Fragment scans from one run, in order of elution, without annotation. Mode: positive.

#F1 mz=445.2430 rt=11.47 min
80.9464|129; 107.9694|89; 131.0452|89; 184.8871|212; 214.8495|86; 219.0708|96; 238.1790|96; 277.0973|162; 278.8463|156; 342.7771|113; 399.1711|86; 443.3022|159; 443.3382|338; 445.2419|1000

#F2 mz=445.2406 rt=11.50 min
80.9494|189; 82.9451|144; 87.0580|76; 184.8909|68; 200.0514|71; 274.7713|73; 281.0525|88; 351.2615|88; 355.9248|82; 383.2733|90; 401.2715|116; 417.7147|90; 443.3325|127; 445.2437|1000

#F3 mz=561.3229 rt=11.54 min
80.9473|83; 223.1129|55; 264.9327|70; 282.2719|68; 307.1844|62; 309.3082|94; 310.3109|70; 391.9417|55; 407.0268|62; 458.2756|57; 524.3303|91; 559.2311|70; 559.3794|1000; 559.5167|549

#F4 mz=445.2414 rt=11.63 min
80.9458|239; 107.9674|72; 216.9172|82; 226.1212|76; 270.1177|82; 274.9282|79; 278.8814|76; 295.2062|107; 328.8056|88; 373.3586|88; 397.7559|79; 403.7110|123; 443.3349|560; 445.2463|1000

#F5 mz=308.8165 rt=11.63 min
80.9460|403; 90.9770|1000; 138.9091|417; 140.8984|278; 140.9495|375; 145.0042|222; 145.0190|222; 154.9902|236; 184.8596|167; 191.0063|333; 220.9035|292; 243.8854|208; 268.2884|305; 288.0717|305

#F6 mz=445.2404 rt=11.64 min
192.9025|115; 206.8977|80; 208.8952|74; 242.8453|192; 298.7448|97; 306.8864|77; 329.0104|83; 342.7689|115; 360.9870|91; 389.0858|109; 399.2310|171; 443.3374|466; 443.7325|94; 445.2371|1000

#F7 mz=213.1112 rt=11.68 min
107.0840|52; 130.0851|176; 170.1890|120; 171.1955|77; 174.0986|52; 213.1132|1000

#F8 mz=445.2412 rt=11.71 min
82.9456|135; 146.9103|57; 163.9846|91; 184.8895|109; 216.9241|57; 282.8230|86; 327.3366|60; 344.7773|62; 399.2245|93; 436.7852|57; 443.2245|75; 443.2989|70; 443.3380|241; 445.2437|1000

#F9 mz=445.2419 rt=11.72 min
80.9487|116; 90.9781|176; 110.0428|107; 134.9825|81; 135.0028|88; 138.9020|78; 142.9707|88; 203.0321|88; 242.8469|166; 279.1252|81; 302.8297|88; 399.2353|138; 443.3150|163; 445.2426|1000

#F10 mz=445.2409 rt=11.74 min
80.9470|111; 90.9790|72; 109.9711|62; 134.9990|72; 148.9629|69; 173.0193|69; 244.9944|59; 260.8628|59; 380.7427|64; 399.2501|64; 401.7489|64; 443.2299|74; 443.3326|264; 445.2406|1000

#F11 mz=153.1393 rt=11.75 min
84.0576|63; 111.0854|120; 124.0843|198; 153.1389|1000

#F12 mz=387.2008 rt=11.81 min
80.9503|66; 117.0912|71; 135.9729|68; 162.9076|60; 175.0696|96; 180.8848|60; 216.0326|63; 216.9258|90; 220.8660|71; 342.7675|63; 362.8206|82; 385.2464|137; 385.3072|112; 387.2005|1000

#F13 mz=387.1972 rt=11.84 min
80.9439|53; 118.0952|53; 147.0788|62; 184.8698|59; 190.9015|137; 231.9318|59; 302.8220|53; 321.1988|68; 331.1962|53; 332.1349|57; 339.3405|103; 385.1388|53; 385.2577|363; 387.2014|1000

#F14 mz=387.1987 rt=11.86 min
80.9457|52; 82.9397|46; 137.0613|58; 169.0468|60; 184.8998|62; 201.8651|46; 220.8667|60; 236.0290|70; 242.8454|54; 290.2195|54; 341.1969|80; 385.2152|48; 385.2568|354; 387.1997|1000

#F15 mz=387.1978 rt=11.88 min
80.9474|261; 90.9777|115; 111.1173|75; 190.9036|75; 198.8329|69; 226.2206|75; 298.1064|83; 326.8739|80; 329.8188|80; 339.3426|72; 341.1888|158; 344.7771|75; 385.2512|474; 387.1978|1000

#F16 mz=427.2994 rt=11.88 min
80.9406|365; 118.9739|524; 123.0496|476; 164.0768|429; 183.0584|492; 256.8205|397; 258.8111|365; 291.8378|413; 320.8745|397; 342.7678|1000; 360.7823|460; 372.7533|413; 390.0714|413; 425.2753|445

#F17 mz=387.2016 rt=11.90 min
80.9466|65; 117.9787|62; 149.0240|57; 226.8552|60; 228.8784|88; 269.8617|57; 285.3219|83; 298.8829|62; 339.3472|101; 341.1957|317; 363.7911|60; 367.1518|60; 385.2555|574; 387.1999|1000

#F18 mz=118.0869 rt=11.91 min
116.9732|111; 117.1130|51; 117.9589|143; 117.9827|75; 118.0469|59; 118.0872|1000

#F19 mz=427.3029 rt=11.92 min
80.9489|143; 90.9699|79; 188.9120|69; 190.9019|79; 198.8589|67; 237.0543|64; 256.8216|71; 258.8911|64; 270.9923|71; 342.1441|62; 359.9007|64; 386.9889|71; 425.3117|113; 427.3026|1000

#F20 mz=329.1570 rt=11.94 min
80.9470|181; 82.9433|71; 127.0749|88; 128.9549|76; 155.0345|96; 162.9884|82; 174.9674|68; 205.8881|116; 212.8840|88; 219.8974|73; 241.8755|88; 283.1500|195; 324.9365|68; 329.1577|1000

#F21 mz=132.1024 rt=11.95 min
86.0999|228; 88.9985|187; 92.0541|219; 97.0118|772; 109.0209|211; 109.0440|374; 111.0231|1000; 112.0266|358; 116.9681|325; 120.0254|789; 121.0262|471; 121.9584|179; 123.9634|260; 132.1037|593

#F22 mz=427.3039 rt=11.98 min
80.9481|126; 90.9776|262; 184.8877|68; 199.0713|92; 203.1072|55; 223.9776|58; 294.3076|58; 306.8282|73; 325.2272|55; 379.8031|58; 387.0349|115; 424.7449|73; 425.3564|87; 427.3027|1000

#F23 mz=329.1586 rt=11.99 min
113.0615|105; 144.0104|109; 162.9063|164; 180.9176|101; 184.8895|101; 235.8982|134; 242.9064|139; 247.0507|113; 268.1225|151; 285.8307|126; 288.8290|109; 304.9141|160; 327.2486|172; 329.1589|1000

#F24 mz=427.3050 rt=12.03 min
117.9804|56; 139.9874|56; 140.9033|58; 175.0330|62; 184.8913|45; 190.8951|56; 208.9179|67; 229.2338|49; 244.0876|40; 248.7537|67; 313.1393|53; 340.8049|56; 425.2802|73; 427.3014|1000

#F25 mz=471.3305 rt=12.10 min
78.9775|65; 80.9498|158; 177.0217|71; 190.9009|69; 215.1196|87; 237.0427|62; 262.8113|80; 284.8211|116; 285.8212|71; 312.8565|76; 319.8428|71; 448.0123|71; 468.4805|67; 471.3302|1000

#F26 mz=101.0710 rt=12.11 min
98.0079|58; 101.0713|1000

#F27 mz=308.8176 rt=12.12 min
80.9484|428; 82.9435|1000; 132.9875|518; 138.9003|589; 140.9063|375; 140.9590|375; 142.9003|286; 197.0684|268; 238.9053|375; 243.9399|304; 268.3097|321; 268.7848|571

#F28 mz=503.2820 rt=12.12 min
80.9464|139; 82.0746|94; 165.9296|144; 196.8473|73; 332.8952|105; 352.8005|87; 390.2544|68; 399.2382|73; 422.9475|79; 456.8884|71; 457.2914|139; 501.3164|199; 501.7340|73; 503.2805|1000

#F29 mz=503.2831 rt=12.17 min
156.9244|66; 159.0017|82; 163.0007|77; 167.9197|66; 184.8882|117; 190.9019|84; 235.1031|71; 243.8472|71; 338.1583|69; 356.9304|82; 411.2669|79; 474.7810|94; 501.3485|122; 503.2787|1000

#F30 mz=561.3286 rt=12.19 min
80.9444|98; 90.9759|109; 190.9041|83; 233.9085|80; 262.0448|88; 284.8097|96; 310.3108|142; 456.7685|75; 457.2738|83; 515.3151|114; 516.3550|91; 559.3754|1000; 559.5186|712; 561.3229|827

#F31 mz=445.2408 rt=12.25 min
80.9476|86; 90.9758|131; 107.9668|72; 128.9571|49; 183.0587|55; 216.9179|51; 242.8476|110; 284.8293|68; 399.2427|91; 406.0086|51; 407.9360|63; 443.3050|53; 443.3344|312; 445.2420|1000

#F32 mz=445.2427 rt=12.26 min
80.9489|141; 86.8881|87; 138.9913|80; 208.8922|58; 208.9157|82; 275.0248|61; 276.9695|61; 310.1193|63; 399.2349|84; 400.7377|76; 419.6895|69; 443.2999|184; 443.3402|143; 445.2417|1000

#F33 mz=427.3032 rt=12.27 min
80.9461|112; 90.9758|257; 96.9212|92; 138.9062|96; 172.1687|102; 184.8902|102; 200.1994|182; 256.8251|158; 310.0028|79; 340.3535|96; 424.4521|594; 425.2902|135; 425.4522|541; 427.3009|1000

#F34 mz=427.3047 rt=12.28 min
80.9474|167; 201.1947|73; 226.9494|60; 228.2322|60; 243.8417|73; 258.8110|69; 284.8141|76; 375.7258|87; 378.7858|62; 397.2294|64; 424.4488|592; 425.3486|96; 425.4561|415; 427.3018|1000

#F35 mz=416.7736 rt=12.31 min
80.9479|1000; 82.9448|326; 132.9653|102; 138.9040|93; 184.8908|114; 184.9798|89; 190.9053|102; 206.9251|102; 242.2815|89; 243.0745|97; 248.9119|89; 250.9657|110; 301.1418|144; 415.2259|186

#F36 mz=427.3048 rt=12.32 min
82.9451|88; 90.9797|80; 200.8678|64; 256.1476|66; 258.8920|68; 260.9485|68; 301.1410|59; 340.8900|70; 379.7976|57; 388.8967|61; 405.0015|66; 412.2307|59; 425.4541|234; 427.3019|1000

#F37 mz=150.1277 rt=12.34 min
82.9482|72; 91.0545|105; 93.0448|87; 133.9283|162; 135.1019|144; 150.1297|1000

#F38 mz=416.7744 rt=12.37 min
80.9487|1000; 107.9672|115; 175.1554|107; 190.9027|197; 190.9953|98; 191.9053|131; 197.9954|102; 230.9469|102; 307.1888|135; 357.2036|107; 358.2959|98; 380.8054|107; 414.9857|111; 415.2370|266

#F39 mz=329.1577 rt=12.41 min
90.9766|152; 104.0176|125; 135.9701|114; 140.0695|145; 171.0132|125; 194.0765|106; 263.8909|247; 270.9732|118; 283.1544|243; 284.8252|186; 289.8248|141; 304.6865|125; 310.2651|114; 329.1545|1000

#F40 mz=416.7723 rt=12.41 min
80.9486|1000; 82.9460|183; 90.9742|100; 184.8891|210; 190.9054|100; 216.9154|140; 219.0888|114; 242.8422|114; 276.1461|92; 286.9557|109; 357.1794|105; 360.2128|96; 369.7775|122; 415.2458|266

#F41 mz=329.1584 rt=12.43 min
80.9461|82; 90.9780|107; 162.9094|55; 203.0404|50; 224.0330|73; 235.8987|66; 250.9015|52; 258.8849|55; 260.9034|52; 263.8951|89; 281.9036|84; 299.2468|57; 327.2163|73; 329.1590|1000

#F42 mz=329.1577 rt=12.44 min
80.9499|43; 90.9745|93; 135.0038|76; 162.9065|65; 245.8899|71; 263.8944|129; 271.1348|56; 281.9033|119; 283.1790|50; 284.0735|50; 284.1588|73; 307.0002|78; 327.2436|58; 329.1560|1000

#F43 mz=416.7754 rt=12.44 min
80.9478|1000; 82.9436|296; 132.9876|136; 166.9077|111; 190.9012|186; 200.8698|131; 208.9214|126; 216.8985|146; 230.9857|121; 377.2533|121; 383.3041|166; 414.2896|181; 415.2248|261; 415.2571|176

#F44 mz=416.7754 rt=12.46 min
80.9483|1000; 82.9456|345; 158.1112|96; 188.9050|109; 190.9069|153; 206.9158|114; 208.9122|188; 244.8488|87; 248.8589|179; 335.9810|162; 414.7217|127; 415.1408|127; 415.2247|214; 415.2653|197

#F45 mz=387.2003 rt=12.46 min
80.9515|177; 82.9448|59; 119.9748|49; 136.1202|49; 164.9272|59; 214.9852|51; 284.8065|46; 310.0645|59; 325.0219|49; 341.1472|148; 341.1877|158; 367.7654|93; 385.2571|548; 387.1995|1000

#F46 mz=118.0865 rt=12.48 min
93.9475|44; 118.0873|1000

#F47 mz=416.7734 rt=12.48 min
80.9483|1000; 82.9438|121; 90.9782|152; 156.0726|86; 179.0224|86; 190.9028|276; 208.9163|79; 226.9543|92; 291.2359|89; 303.8271|86; 346.8669|111; 350.8392|79; 370.7925|79; 415.2377|346

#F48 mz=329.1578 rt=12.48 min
80.9507|95; 112.0721|71; 134.9993|71; 146.9167|108; 188.0992|85; 190.9458|98; 235.8974|132; 238.8324|88; 240.8729|112; 255.9072|108; 263.8995|200; 283.1590|78; 286.9141|146; 329.1550|1000

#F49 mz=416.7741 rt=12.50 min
80.9478|1000; 140.0679|104; 190.8985|236; 216.9299|132; 248.8638|96; 282.9819|86; 319.1631|89; 334.2336|86; 353.1140|100; 374.2984|111; 375.1663|96; 388.9522|93; 415.0668|93; 415.2303|254

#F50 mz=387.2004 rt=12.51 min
80.9457|79; 138.9133|66; 139.8561|69; 158.0172|82; 174.9575|87; 216.9196|167; 222.8626|69; 238.9110|66; 341.2070|177; 341.9693|66; 343.7758|95; 385.2586|735; 385.3004|148; 387.2027|1000

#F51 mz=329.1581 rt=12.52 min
80.9509|198; 90.9767|314; 239.8344|147; 240.8794|225; 250.8730|101; 257.8862|101; 263.8897|279; 265.8847|105; 283.1531|171; 284.1621|128; 288.9714|124; 327.1329|128; 327.1899|128; 329.1549|1000

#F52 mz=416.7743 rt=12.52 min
80.9485|1000; 82.9451|145; 90.9721|71; 115.9638|68; 190.8992|128; 191.9074|85; 192.8979|68; 210.8258|71; 216.9266|97; 280.8251|77; 296.8225|80; 414.2977|91; 414.9976|77; 415.2433|153

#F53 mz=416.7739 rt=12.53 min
80.9477|1000; 82.9456|78; 134.9901|86; 189.0009|58; 190.9073|108; 210.8812|61; 231.1133|89; 248.8666|61; 298.9565|75; 302.8112|61; 346.1698|86; 358.1985|86; 376.9807|75; 415.2241|219

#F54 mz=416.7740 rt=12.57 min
80.9476|1000; 82.9435|147; 90.9763|182; 107.9673|96; 167.9298|112; 184.8926|143; 189.0017|93; 208.8977|116; 254.8304|135; 258.8936|93; 387.1929|100; 395.9881|100; 415.0025|93; 415.2440|147

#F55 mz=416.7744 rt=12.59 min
80.9474|1000; 90.9758|200; 104.0266|108; 140.9037|96; 184.8906|304; 190.8863|92; 192.9043|100; 208.9195|146; 217.0379|112; 231.0344|104; 244.8416|146; 250.8526|238; 373.9666|96; 415.2289|250

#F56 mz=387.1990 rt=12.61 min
80.9504|135; 124.0876|116; 134.9983|96; 184.8861|198; 195.1015|92; 197.0877|132; 198.9993|102; 216.9217|251; 244.9097|109; 341.1978|257; 384.9928|92; 385.2547|640; 385.2915|158; 387.2012|1000

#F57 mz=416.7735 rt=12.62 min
80.9477|1000; 82.9444|226; 90.9785|180; 135.0062|120; 140.9078|135; 179.0261|132; 190.8742|102; 190.8981|207; 216.9300|211; 249.8608|150; 284.7842|113; 312.9429|139; 415.2139|180; 415.2573|293

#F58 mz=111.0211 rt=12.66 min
78.9983|157; 88.0049|396; 91.0097|333; 97.0098|1000; 98.0109|176; 100.0204|201; 106.0154|623; 107.0016|302; 109.0157|251

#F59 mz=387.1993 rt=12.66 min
174.9923|28; 177.0506|39; 178.9948|35; 184.8891|36; 190.8995|66; 203.0617|30; 216.9292|43; 218.9155|42; 339.2060|39; 341.1499|39; 341.2018|85; 385.2167|30; 385.2569|379; 387.2007|1000

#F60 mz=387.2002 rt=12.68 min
80.9450|163; 82.9442|123; 140.0666|91; 161.0186|72; 165.0878|64; 190.9072|72; 234.9632|67; 313.1949|59; 322.3179|83; 353.7823|67; 384.9394|96; 385.1811|94; 385.2599|497; 387.2013|1000

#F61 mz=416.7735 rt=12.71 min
80.9462|1000; 82.9394|154; 90.9747|124; 117.9619|139; 190.9003|154; 190.9178|129; 192.9049|134; 209.9200|144; 258.0988|219; 330.1310|129; 370.9008|149; 372.7895|134; 396.9969|144; 415.2299|229

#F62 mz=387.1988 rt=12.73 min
80.9485|173; 102.0693|83; 149.0250|75; 184.8851|90; 192.9044|80; 216.9244|114; 260.9500|65; 282.8239|67; 283.1498|83; 341.2020|114; 361.8306|80; 385.1131|70; 385.2651|390; 387.2010|1000

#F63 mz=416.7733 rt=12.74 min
80.9482|1000; 132.9879|130; 189.0129|121; 190.9039|466; 218.9273|170; 247.1063|219; 248.8675|215; 292.1169|125; 300.8047|150; 343.2276|150; 395.1971|150; 415.1204|121; 415.2181|219; 415.2428|162

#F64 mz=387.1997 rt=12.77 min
80.9482|153; 82.9437|100; 114.0911|53; 151.0466|49; 190.9021|64; 205.0757|51; 216.9231|145; 260.1187|51; 260.9405|45; 266.8602|47; 300.0999|49; 341.2020|119; 385.2566|304; 387.2013|1000

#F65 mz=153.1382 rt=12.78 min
133.9323|86; 153.1398|1000

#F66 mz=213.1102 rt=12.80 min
83.0837|86; 130.0834|142; 154.1422|82; 170.1869|99; 185.0984|90; 213.1115|1000

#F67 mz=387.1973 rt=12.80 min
80.9469|167; 96.9234|62; 161.0182|60; 162.9030|80; 175.0385|60; 202.9026|69; 216.9213|69; 218.9200|92; 281.7018|64; 283.1544|82; 341.1858|140; 385.2532|689; 385.2931|259; 387.1985|1000

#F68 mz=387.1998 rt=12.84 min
80.9474|88; 82.9466|44; 90.9759|52; 176.0339|47; 216.9191|79; 218.9198|86; 223.0165|44; 304.9734|46; 332.0121|44; 342.2063|51; 343.7614|44; 385.2574|591; 385.2950|84; 387.1969|1000

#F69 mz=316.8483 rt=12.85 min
80.9485|1000; 82.9483|131; 90.9683|117; 96.9236|94; 158.9639|103; 180.9933|113; 191.9041|141; 229.0816|99; 248.0422|160; 259.1359|94; 261.1083|89; 271.8740|89; 315.0878|94; 315.1888|235

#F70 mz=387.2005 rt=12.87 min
80.9466|212; 90.9768|73; 135.0012|70; 190.9033|45; 192.9526|51; 208.8931|39; 216.9195|226; 221.0275|53; 321.2375|41; 341.1821|102; 341.9194|51; 344.9932|62; 385.2556|329; 387.2033|1000

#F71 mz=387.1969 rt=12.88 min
80.9488|73; 82.9427|56; 90.9777|71; 134.9997|50; 158.9652|48; 160.1893|50; 209.0318|60; 216.9217|110; 218.9215|99; 286.9440|48; 341.1940|104; 385.2556|341; 385.2919|93; 387.1999|1000

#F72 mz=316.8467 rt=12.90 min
80.9491|1000; 82.9455|159; 90.9761|84; 95.0869|116; 107.9674|72; 116.9673|92; 148.9333|383; 150.9322|163; 158.9630|76; 185.8911|96; 190.9040|131; 256.2645|155; 275.0893|155; 276.8104|80

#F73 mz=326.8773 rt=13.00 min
82.9485|243; 90.9762|1000; 98.9219|177; 126.1310|172; 158.9643|598; 197.0394|166; 208.9175|219; 211.1510|160; 228.9010|160; 233.9066|177; 261.8954|657; 263.8920|461; 279.9094|746; 281.8999|254

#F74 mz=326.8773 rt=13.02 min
80.9481|205; 90.9778|1000; 116.9751|114; 158.9636|671; 159.9619|110; 190.9062|164; 230.8734|110; 235.9057|114; 251.9137|146; 261.8953|274; 263.1707|151; 279.8489|119; 281.9030|110; 325.2047|119

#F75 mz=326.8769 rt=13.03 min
80.9457|108; 90.9750|737; 158.9638|1000; 241.8736|121; 242.8428|112; 251.9114|177; 261.9008|121; 271.1244|142; 271.1521|125; 279.9021|108; 281.8933|116; 283.1514|276; 287.0044|203; 292.9653|108

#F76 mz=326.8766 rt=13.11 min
90.9511|179; 90.9769|1000; 101.0763|216; 118.9523|191; 132.9845|228; 158.9611|685; 173.9959|204; 191.1906|241; 212.8750|185; 232.0993|198; 242.9811|198; 245.8851|296; 265.8856|167; 283.1514|167

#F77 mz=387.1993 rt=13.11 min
80.9463|249; 82.9440|54; 115.8782|55; 115.9618|99; 135.0063|54; 151.0657|69; 168.1353|46; 175.0302|50; 190.9686|49; 216.9160|61; 283.1490|61; 341.1977|91; 385.2612|220; 387.1965|1000

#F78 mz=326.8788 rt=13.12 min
82.9465|366; 90.9775|884; 158.9638|1000; 201.1117|241; 212.8742|223; 213.0136|295; 216.9273|223; 238.8700|223; 261.9026|357; 263.8905|330; 269.9265|322; 279.9093|804; 281.9104|295; 286.9946|303

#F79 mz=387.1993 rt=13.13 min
80.9489|159; 90.9765|102; 150.9337|82; 162.9130|109; 200.9953|70; 216.9265|152; 218.9221|92; 222.9517|67; 252.8774|75; 259.9668|65; 339.3511|154; 349.0825|77; 385.2558|378; 387.2047|1000

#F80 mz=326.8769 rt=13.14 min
80.9475|428; 90.9773|971; 128.9839|200; 140.9078|183; 158.9629|1000; 180.0813|160; 183.9030|160; 243.8801|177; 258.9096|143; 261.8962|377; 263.9172|229; 283.1511|143; 287.9086|223; 325.1029|246

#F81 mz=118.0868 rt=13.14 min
116.9727|108; 117.0662|131; 117.9759|502; 118.0880|1000; 118.1116|155

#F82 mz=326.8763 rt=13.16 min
80.9455|247; 82.9454|157; 90.9762|736; 135.0026|247; 158.9657|1000; 190.9035|141; 235.9046|202; 251.9093|129; 261.8928|522; 279.9015|202; 280.9212|157; 281.8992|202; 303.2941|135; 325.3354|174

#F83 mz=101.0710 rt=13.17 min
100.0769|20; 101.0472|66; 101.0708|1000; 101.1133|34

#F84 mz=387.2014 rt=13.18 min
80.9482|73; 82.9411|43; 123.0478|43; 148.9358|46; 162.0195|45; 184.8907|50; 216.9150|109; 218.9175|71; 240.9843|48; 341.1860|64; 342.2007|45; 346.9898|46; 385.2582|470; 387.1993|1000

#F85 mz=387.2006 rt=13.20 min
80.9472|132; 90.9765|100; 168.0751|45; 190.8853|53; 216.9200|87; 217.9357|55; 218.8097|53; 218.9193|176; 220.9595|57; 262.9182|47; 292.7885|44; 341.1955|60; 385.2575|431; 387.2014|1000

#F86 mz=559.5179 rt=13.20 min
87.0448|65; 90.9768|30; 135.0067|31; 145.0798|36; 158.9657|78; 163.0017|37; 183.0711|41; 218.9247|31; 252.8923|34; 256.9026|30; 513.3777|31; 515.3172|53; 557.3578|58; 559.5196|1000

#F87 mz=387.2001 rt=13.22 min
80.9488|207; 107.9668|59; 135.0081|55; 182.1240|63; 184.9839|59; 216.9209|181; 218.9198|111; 226.8083|79; 270.9673|50; 283.1288|76; 341.1927|116; 385.2560|371; 385.2922|179; 387.2001|1000

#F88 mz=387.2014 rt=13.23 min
80.9489|41; 90.9747|42; 158.9624|42; 184.9886|53; 190.8960|77; 216.9208|56; 216.9445|44; 221.8318|33; 228.8692|38; 282.8105|44; 286.0446|36; 341.1931|144; 385.2567|293; 387.2004|1000

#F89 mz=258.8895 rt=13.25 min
82.9467|129; 90.9767|1000; 91.9798|106; 99.0773|70; 120.9925|83; 151.1239|73; 190.8866|66; 197.1568|96; 241.1828|63; 257.1362|146; 257.1904|89

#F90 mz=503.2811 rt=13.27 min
80.9485|76; 132.9889|53; 184.8913|60; 200.9921|51; 206.8949|84; 216.9225|115; 276.9810|51; 341.1969|51; 410.7594|58; 457.2843|86; 483.3460|51; 501.3210|56; 501.5306|51; 503.2797|1000

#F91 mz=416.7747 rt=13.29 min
80.9475|1000; 82.9436|141; 162.9067|151; 162.9975|146; 165.9229|117; 190.8992|296; 214.8470|141; 248.9864|126; 249.0356|117; 282.9473|117; 286.9929|126; 331.2059|126; 415.1974|160; 415.2475|408

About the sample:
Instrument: maXis
Run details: run type: blank
Data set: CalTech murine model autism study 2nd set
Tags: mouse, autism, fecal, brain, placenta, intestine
